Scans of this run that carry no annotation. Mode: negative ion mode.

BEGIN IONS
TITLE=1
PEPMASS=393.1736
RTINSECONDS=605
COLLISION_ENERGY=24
59.0125 100
61.9870 9
311.1702 11
325.1855 9
END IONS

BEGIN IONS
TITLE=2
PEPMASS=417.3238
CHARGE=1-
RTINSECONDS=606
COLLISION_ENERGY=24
59.0125 100
61.9868 21
415.3223 42
END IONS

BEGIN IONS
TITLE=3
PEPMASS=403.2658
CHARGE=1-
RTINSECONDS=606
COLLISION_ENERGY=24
58.0111 13
61.9869 19
88.0838 13
92.0752 20
141.1059 12
403.2655 100
END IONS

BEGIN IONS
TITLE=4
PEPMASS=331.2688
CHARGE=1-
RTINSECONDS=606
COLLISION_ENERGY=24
54.0117 12
74.0796 14
75.0802 14
77.9872 14
77.9991 18
83.8711 15
92.0761 19
244.7626 18
270.6989 19
324.7981 18
331.2692 100
END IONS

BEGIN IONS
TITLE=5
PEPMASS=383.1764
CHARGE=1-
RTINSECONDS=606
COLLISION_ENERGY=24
59.0125 100
71.9479 13
83.0834 12
92.0764 17
297.1530 30
325.1858 23
326.1850 19
341.2897 14
362.0544 15
END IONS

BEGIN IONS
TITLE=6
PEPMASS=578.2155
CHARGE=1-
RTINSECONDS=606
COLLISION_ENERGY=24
51.9819 10
61.9870 100
92.0760 16
309.2108 15
END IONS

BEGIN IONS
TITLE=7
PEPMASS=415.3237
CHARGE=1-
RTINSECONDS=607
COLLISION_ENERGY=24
92.0720 13
146.0621 10
163.1342 9
184.0823 10
403.6932 9
415.3240 100
END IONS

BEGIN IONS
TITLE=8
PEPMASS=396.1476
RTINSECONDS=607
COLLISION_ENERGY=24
53.9107 17
61.9871 69
61.9897 14
65.0829 13
77.0436 14
92.0754 19
102.8903 15
234.2226 15
281.3025 14
311.1696 100
312.1738 36
END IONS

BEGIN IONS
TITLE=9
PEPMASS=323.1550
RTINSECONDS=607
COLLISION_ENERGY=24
61.9869 48
87.0206 30
111.0214 29
255.2330 42
279.7209 30
323.1564 100
END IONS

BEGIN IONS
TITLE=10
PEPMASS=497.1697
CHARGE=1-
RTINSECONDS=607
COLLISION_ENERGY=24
64.0345 19
80.9867 24
92.0747 56
188.8743 23
189.9914 24
287.1786 23
393.0259 23
497.1699 100
END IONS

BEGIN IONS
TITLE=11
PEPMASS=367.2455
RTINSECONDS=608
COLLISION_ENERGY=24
60.3817 73
61.7984 88
63.4453 72
67.6530 86
79.5687 85
111.8071 100
186.4702 100
283.3307 99
END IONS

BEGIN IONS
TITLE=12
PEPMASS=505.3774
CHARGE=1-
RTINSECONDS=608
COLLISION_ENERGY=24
59.0125 100
61.9870 5
179.0081 5
187.1784 5
303.8233 4
345.6658 5
388.4749 4
445.3526 8
459.3289 14
460.3346 6
END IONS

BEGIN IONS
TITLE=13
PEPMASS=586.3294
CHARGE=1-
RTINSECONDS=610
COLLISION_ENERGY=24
56.9347 6
61.9870 100
189.9146 7
202.8940 7
255.2337 14
END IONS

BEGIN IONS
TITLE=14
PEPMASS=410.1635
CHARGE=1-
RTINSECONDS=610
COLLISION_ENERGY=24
61.9868 17
92.0730 18
200.1907 16
278.0020 15
325.1844 100
END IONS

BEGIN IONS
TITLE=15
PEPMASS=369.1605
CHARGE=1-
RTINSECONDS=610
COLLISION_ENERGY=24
61.9869 89
94.9586 37
125.8275 50
136.1679 41
149.0646 41
162.0248 48
221.7745 49
278.7433 55
311.1698 100
END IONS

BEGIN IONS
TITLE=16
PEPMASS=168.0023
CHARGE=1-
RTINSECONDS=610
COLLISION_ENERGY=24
59.0123 18
61.9870 87
83.0238 100
132.8674 11
154.0003 12
END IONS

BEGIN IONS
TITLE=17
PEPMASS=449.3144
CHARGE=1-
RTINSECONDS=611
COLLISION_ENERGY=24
55.3691 33
84.3891 38
92.0738 100
96.1307 35
96.3713 40
120.5909 41
243.4614 45
297.1528 50
END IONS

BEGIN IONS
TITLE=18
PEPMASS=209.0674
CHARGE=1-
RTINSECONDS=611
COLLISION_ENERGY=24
59.0125 30
61.9869 67
76.9688 76
87.1148 32
90.9224 27
117.9454 32
119.9616 67
123.9102 32
127.0012 34
162.9352 31
163.9518 35
176.8590 39
209.0671 100
END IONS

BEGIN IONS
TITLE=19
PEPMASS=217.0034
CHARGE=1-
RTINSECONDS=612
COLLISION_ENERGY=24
54.0673 5
59.0125 48
61.9870 54
68.9250 7
98.9217 7
116.9278 11
125.8913 12
162.8168 7
170.8869 31
171.8848 100
174.9916 25
182.8596 10
199.8515 12
215.0098 29
215.0520 10
217.0033 12
END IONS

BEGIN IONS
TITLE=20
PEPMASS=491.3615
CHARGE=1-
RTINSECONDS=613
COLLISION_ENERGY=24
61.9869 62
67.9781 47
92.0736 100
147.8349 56
325.1854 58
END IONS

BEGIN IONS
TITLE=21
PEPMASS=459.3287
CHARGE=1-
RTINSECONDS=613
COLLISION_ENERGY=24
51.0375 4
248.9955 2
423.1419 2
459.3284 100
END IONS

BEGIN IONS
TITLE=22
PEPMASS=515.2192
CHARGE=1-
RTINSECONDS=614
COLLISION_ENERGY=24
54.0373 12
61.9870 16
311.2570 17
328.3064 16
383.1214 100
384.1219 30
END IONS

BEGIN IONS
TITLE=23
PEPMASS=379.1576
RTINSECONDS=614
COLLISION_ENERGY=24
61.9868 15
92.0744 13
99.8793 13
149.8850 14
150.0181 13
218.7467 14
297.1531 23
311.1696 100
312.1732 20
END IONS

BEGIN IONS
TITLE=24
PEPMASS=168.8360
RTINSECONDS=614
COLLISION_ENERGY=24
59.0124 14
61.9870 74
65.9252 8
83.0238 75
107.0046 10
132.8669 13
168.8355 100
END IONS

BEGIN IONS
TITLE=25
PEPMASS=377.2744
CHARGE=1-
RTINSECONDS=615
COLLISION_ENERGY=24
50.1403 62
50.1496 64
50.5822 60
52.3992 77
63.1915 65
77.8534 91
92.0720 98
92.0772 89
114.2996 93
124.7119 80
134.5119 85
154.8502 100
END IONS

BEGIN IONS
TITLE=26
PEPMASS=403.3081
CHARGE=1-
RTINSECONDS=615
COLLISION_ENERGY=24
50.0062 34
61.9869 72
92.0733 100
171.9283 52
269.0340 60
335.2693 48
END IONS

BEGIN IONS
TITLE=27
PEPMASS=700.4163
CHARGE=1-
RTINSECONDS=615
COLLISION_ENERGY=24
59.8937 14
61.9870 100
78.8992 15
92.0735 43
END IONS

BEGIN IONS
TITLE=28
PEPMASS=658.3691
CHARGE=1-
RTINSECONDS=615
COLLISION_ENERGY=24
61.9870 100
67.0990 10
173.0990 14
227.2288 14
241.1836 11
270.2532 13
273.3099 12
334.1482 11
349.7967 11
474.4607 12
END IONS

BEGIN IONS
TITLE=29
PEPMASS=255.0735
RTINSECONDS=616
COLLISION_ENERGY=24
253.2175 100
END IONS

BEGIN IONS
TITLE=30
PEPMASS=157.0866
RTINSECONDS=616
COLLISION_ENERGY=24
57.9743 4
59.0125 5
61.9869 5
89.0231 8
98.9381 6
100.9325 29
113.0962 5
113.9252 25
115.9197 100
116.9278 6
157.0869 12
END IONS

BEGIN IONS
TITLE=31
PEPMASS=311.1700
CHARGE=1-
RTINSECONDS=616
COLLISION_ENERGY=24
56.9748 1
61.9869 1
75.9100 1
82.8875 1
133.9256 1
143.0949 1
183.0121 2
311.1696 100
END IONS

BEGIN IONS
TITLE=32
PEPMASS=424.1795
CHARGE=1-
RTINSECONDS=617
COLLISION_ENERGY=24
61.0060 15
61.9870 51
65.9210 15
339.2008 100
340.2051 26
341.2008 19
END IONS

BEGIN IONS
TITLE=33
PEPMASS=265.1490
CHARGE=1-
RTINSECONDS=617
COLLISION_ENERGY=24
58.0897 12
61.9869 24
105.9661 14
180.0337 13
265.1483 100
END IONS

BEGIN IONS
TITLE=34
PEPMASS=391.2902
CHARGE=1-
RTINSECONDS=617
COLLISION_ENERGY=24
59.0125 100
END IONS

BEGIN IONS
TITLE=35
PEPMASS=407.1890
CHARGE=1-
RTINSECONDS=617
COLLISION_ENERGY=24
79.8796 17
88.8781 15
92.0741 27
94.9628 17
103.9910 19
107.9430 20
138.9743 16
159.8947 17
169.9655 16
211.7646 16
325.1852 73
339.1994 100
END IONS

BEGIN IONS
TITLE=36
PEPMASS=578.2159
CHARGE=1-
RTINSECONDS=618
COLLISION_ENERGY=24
61.9871 100
92.0730 18
160.9652 19
187.2182 14
201.1340 14
209.0506 18
END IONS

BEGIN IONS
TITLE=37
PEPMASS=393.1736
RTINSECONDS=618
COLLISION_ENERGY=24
59.0125 100
61.9872 11
311.1704 12
325.1853 16
END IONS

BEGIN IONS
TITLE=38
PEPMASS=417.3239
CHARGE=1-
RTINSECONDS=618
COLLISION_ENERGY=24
59.0126 100
77.9630 10
121.8521 12
284.9483 12
END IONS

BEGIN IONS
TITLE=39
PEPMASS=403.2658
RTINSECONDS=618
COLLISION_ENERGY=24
61.9869 32
269.0352 19
348.0836 17
403.2650 100
END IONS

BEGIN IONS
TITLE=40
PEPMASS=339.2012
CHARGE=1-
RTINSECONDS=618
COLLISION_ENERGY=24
61.9869 2
174.0189 1
183.0119 2
199.1076 1
248.0080 1
255.2354 1
297.8332 1
339.2008 100
END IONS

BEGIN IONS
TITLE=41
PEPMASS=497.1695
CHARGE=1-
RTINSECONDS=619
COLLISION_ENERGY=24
61.9872 43
63.9153 38
66.9262 34
92.0739 89
206.7724 37
209.9879 38
247.9517 36
265.0878 47
385.0270 46
497.1688 100
END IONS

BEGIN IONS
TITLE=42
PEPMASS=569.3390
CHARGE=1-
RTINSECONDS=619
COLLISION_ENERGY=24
74.9181 25
92.0745 25
119.9905 24
283.2648 59
284.2682 38
383.0014 26
391.2343 100
392.2353 49
522.5143 27
END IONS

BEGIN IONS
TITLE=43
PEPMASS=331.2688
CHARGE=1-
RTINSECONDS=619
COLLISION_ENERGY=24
119.8401 19
138.1748 19
231.7746 23
254.9730 21
331.2682 100
END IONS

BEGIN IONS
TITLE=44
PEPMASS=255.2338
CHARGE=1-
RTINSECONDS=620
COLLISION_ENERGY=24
253.2177 1
255.2335 100
END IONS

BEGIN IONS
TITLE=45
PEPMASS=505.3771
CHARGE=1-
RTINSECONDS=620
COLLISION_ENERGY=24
59.0125 100
61.9870 5
92.0758 6
445.3536 5
459.3289 9
END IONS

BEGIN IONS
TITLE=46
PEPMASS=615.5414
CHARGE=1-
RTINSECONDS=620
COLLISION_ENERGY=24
61.9869 5
283.2652 100
284.2685 18
END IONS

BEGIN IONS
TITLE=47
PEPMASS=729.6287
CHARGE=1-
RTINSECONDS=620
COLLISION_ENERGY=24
283.2339 4
283.2651 100
284.2686 14
END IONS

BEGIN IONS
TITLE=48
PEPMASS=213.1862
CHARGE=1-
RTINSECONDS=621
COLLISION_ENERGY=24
59.0126 7
61.9870 23
79.0775 5
167.8722 18
168.9891 10
169.1604 7
179.8589 13
180.0331 14
180.8589 20
197.9916 11
213.1860 100
END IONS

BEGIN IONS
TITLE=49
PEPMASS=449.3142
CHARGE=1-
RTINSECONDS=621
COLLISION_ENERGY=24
61.9870 100
77.0579 11
92.0740 26
126.9998 13
143.9902 17
144.1612 12
146.9645 13
283.2656 20
368.2445 25
END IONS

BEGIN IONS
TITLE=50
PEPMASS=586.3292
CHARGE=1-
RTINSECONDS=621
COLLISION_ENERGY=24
61.9870 100
92.0724 7
92.0774 6
310.8886 5
END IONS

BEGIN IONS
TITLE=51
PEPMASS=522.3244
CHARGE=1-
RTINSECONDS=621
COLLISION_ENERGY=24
51.9904 6
61.9870 100
81.0458 5
88.0925 6
92.0729 6
156.2020 6
165.1172 7
391.2363 28
END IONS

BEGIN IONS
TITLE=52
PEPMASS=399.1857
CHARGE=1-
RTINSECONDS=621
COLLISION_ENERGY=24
70.9808 15
92.0760 27
187.1315 16
339.2011 23
367.1974 21
399.1851 100
END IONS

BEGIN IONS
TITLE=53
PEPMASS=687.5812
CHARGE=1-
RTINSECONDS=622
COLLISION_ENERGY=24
61.9869 22
92.0715 7
92.0770 9
181.1946 7
283.2652 100
284.2691 16
390.1822 8
421.3617 8
426.1217 8
525.7610 9
525.8662 8
541.1125 8
END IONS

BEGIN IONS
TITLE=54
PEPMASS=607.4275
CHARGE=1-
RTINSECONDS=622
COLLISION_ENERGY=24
57.9349 9
67.9358 10
83.0238 28
92.0741 27
130.1312 11
283.2648 100
284.2684 13
373.1936 14
466.8486 12
598.5983 12
END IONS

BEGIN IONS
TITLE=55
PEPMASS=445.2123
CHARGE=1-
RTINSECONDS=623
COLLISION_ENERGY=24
69.0737 33
92.0731 37
118.1071 30
148.9391 30
191.7883 28
283.2666 37
295.9947 29
399.2066 58
402.2200 100
END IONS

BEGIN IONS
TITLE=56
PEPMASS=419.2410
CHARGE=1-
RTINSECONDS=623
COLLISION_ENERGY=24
59.0124 100
61.9868 29
92.0725 42
92.0773 40
102.1097 24
112.9844 69
122.0502 27
283.2658 53
351.2519 59
END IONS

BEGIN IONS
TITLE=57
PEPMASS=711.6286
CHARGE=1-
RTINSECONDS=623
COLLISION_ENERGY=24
61.9871 100
84.9248 9
132.8655 10
281.7227 11
428.8062 13
END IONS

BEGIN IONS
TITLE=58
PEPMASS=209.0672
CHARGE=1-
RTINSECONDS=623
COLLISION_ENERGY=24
59.0126 23
61.9869 67
76.9686 39
89.9245 35
91.9305 25
92.0743 47
107.9246 29
117.9462 49
119.9616 64
163.9516 52
177.8591 63
191.0568 47
207.0118 36
209.0671 100
END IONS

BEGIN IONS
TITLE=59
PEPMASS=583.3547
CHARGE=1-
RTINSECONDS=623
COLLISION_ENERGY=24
61.9869 42
73.0918 24
107.0413 23
146.1112 22
219.1350 28
391.2340 100
461.5337 22
523.3306 30
END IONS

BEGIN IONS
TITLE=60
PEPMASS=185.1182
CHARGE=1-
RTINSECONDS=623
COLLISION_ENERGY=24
59.0124 28
61.9870 34
83.0236 15
100.9326 17
115.9197 42
116.9278 31
183.1038 14
183.1389 15
185.1185 100
END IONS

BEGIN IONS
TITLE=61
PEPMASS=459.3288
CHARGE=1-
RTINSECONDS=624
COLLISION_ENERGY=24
51.0355 1
51.0376 5
54.9204 1
59.0124 2
61.9871 1
82.0638 1
283.2646 6
288.1406 1
354.7885 2
459.3285 100
END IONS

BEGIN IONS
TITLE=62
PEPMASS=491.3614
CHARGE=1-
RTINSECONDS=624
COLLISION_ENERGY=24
59.1866 55
81.2758 67
83.3694 66
87.7941 62
88.5371 61
90.9945 80
92.0720 100
92.0771 61
97.5630 62
100.5922 64
133.5191 63
162.6153 66
229.5034 72
375.5748 68
END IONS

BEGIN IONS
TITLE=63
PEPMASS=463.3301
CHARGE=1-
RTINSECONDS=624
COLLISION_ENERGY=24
59.0125 100
61.9871 75
92.0763 12
280.7828 8
391.9497 9
461.3350 15
END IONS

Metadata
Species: Homo sapiens
MS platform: Thermo Q Exactive Orbitrap
Study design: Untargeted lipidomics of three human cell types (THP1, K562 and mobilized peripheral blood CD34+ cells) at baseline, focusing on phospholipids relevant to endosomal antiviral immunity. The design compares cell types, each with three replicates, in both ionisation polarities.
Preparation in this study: Cells extracted with cold methanol (2e6 cells/mL), 30 min at -20C, clarified by centrifugation. Reversed-phase UPLC HSS T3, Q Exactive Orbitrap, top10 DDA, positive and negative modes; LipidSearch.
Run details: genotype: IFITM3 overexpression; strain: K562; material: cultured cells; chromatography: Reversed phase; ACQUITY UPLC HSS T3 (150 x 2.1mm,1.8um)
Title: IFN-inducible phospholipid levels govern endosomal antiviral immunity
